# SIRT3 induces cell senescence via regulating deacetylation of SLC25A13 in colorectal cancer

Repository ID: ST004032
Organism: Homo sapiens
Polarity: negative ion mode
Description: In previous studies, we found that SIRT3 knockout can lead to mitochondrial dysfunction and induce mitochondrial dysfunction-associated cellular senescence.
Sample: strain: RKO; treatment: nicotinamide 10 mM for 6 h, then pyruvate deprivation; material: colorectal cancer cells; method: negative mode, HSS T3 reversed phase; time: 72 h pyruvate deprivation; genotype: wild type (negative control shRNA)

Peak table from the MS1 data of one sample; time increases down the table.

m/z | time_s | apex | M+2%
789.5441 | 690 | 6.6e5 | -
764.5763 | 690 | 5.4e5 | -
598.3056 | 690 | 4.6e5 | -
89.3986 | 690 | 4.6e5 | -
820.5656 | 690 | 3.5e5 | -
584.2272 | 690 | 3.4e5 | -
207.1375 | 690 | 3.0e5 | -
89.1746 | 690 | 3.0e5 | -
89.3970 | 690 | 2.1e5 | -
211.1324 | 690 | 1.8e5 | -
712.4892 | 690 | 1.7e5 | -
215.1637 | 690 | 1.5e5 | -
524.2973 | 691 | 1.2e6 | -
762.5256 | 691 | 9.9e5 | -
790.5551 | 691 | 6.4e5 | -
852.5723 | 691 | 5.2e5 | -
534.3537 | 691 | 3.6e5 | -
816.6089 | 691 | 2.8e5 | -
752.5316 | 691 | 2.3e5 | -
876.5019 | 691 | 2.0e5 | -
89.1730 | 691 | 1.8e5 | -
898.5749 | 691 | 1.7e5 | -
184.9142 | 691 | 1.7e5 | -
112.0385 | 691 | 1.6e5 | -
761.5478 | 691 | 1.6e5 | -
865.4983 | 691 | 1.6e5 | -
362.8739 | 691 | 1.6e5 | -
283.1902 | 692 | 3.1e5 | -
213.1481 | 692 | 2.6e5 | -
315.2525 | 692 | 2.5e5 | -
566.2473 | 692 | 2.3e5 | -
105.0439 | 692 | 1.6e5 | -
487.1533 | 692 | 1.6e5 | -
762.5621 | 693 | 1.2e6 | -
780.5630 | 693 | 3.9e5 | -
850.5557 | 693 | 3.4e5 | -
582.2814 | 693 | 2.8e5 | -
299.2578 | 693 | 2.5e5 | -
180.9713 | 693 | 2.2e5 | -
147.0657 | 693 | 2.1e5 | -
770.4952 | 693 | 1.6e5 | -
801.5448 | 694 | 9.9e5 | -
798.5256 | 694 | 8.9e5 | -
832.5960 | 694 | 8.5e5 | -
492.2324 | 694 | 6.9e5 | -
630.3690 | 694 | 6.8e5 | -
287.2215 | 694 | 6.0e5 | -
791.5965 | 694 | 5.3e5 | -
205.9647 | 694 | 4.0e5 | -
86.2839 | 694 | 3.9e5 | -
524.1699 | 694 | 3.6e5 | -
792.5318 | 694 | 3.0e5 | -
844.5286 | 694 | 2.9e5 | -
854.5851 | 694 | 2.6e5 | -
86.2824 | 694 | 2.2e5 | -
818.5506 | 694 | 2.1e5 | -
812.5361 | 694 | 2.0e5 | -
393.1703 | 694 | 1.7e5 | -
84.9493 | 695 | 1.8e6 | -
719.5315 | 695 | 1.5e6 | -
788.5405 | 695 | 1.3e6 | -
751.5277 | 695 | 6.9e5 | -
448.2451 | 695 | 5.8e5 | -
466.3287 | 695 | 4.3e5 | -
360.2739 | 695 | 3.4e5 | -
765.5799 | 695 | 2.7e5 | -
870.5441 | 695 | 2.5e5 | -
812.5775 | 695 | 1.7e5 | -
271.2268 | 695 | 1.6e5 | -
824.5413 | 696 | 5.9e5 | -
601.3434 | 696 | 4.1e5 | -
499.3111 | 696 | 2.9e5 | -
437.2384 | 697 | 1.1e6 | -
458.2043 | 697 | 9.2e5 | -
848.5365 | 697 | 6.3e5 | -
351.2161 | 697 | 4.0e5 | -
527.3069 | 697 | 3.6e5 | -
464.2753 | 697 | 2.8e5 | -
528.3077 | 697 | 2.4e5 | -
488.3128 | 697 | 2.2e5 | -
837.5448 | 697 | 2.0e5 | -
730.5360 | 697 | 1.6e5 | -
92.2887 | 697 | 1.6e5 | -
502.2686 | 698 | 1.8e6 | 31
584.2270 | 698 | 1.5e6 | 15
459.2596 | 698 | 1.3e6 | -
529.2881 | 698 | 8.8e5 | -
410.2195 | 698 | 7.0e5 | -
887.5482 | 698 | 6.5e5 | -
458.2755 | 698 | 5.6e5 | -
405.1721 | 698 | 5.0e5 | -
492.1787 | 698 | 4.3e5 | -
531.3263 | 698 | 3.0e5 | -
816.5714 | 698 | 2.8e5 | -
299.2214 | 698 | 2.1e5 | -
412.2171 | 698 | 1.9e5 | -
644.3815 | 698 | 1.7e5 | -
84.9493 | 699 | 2.0e6 | -
536.2971 | 699 | 2.0e6 | -
979.5965 | 699 | 1.7e6 | -
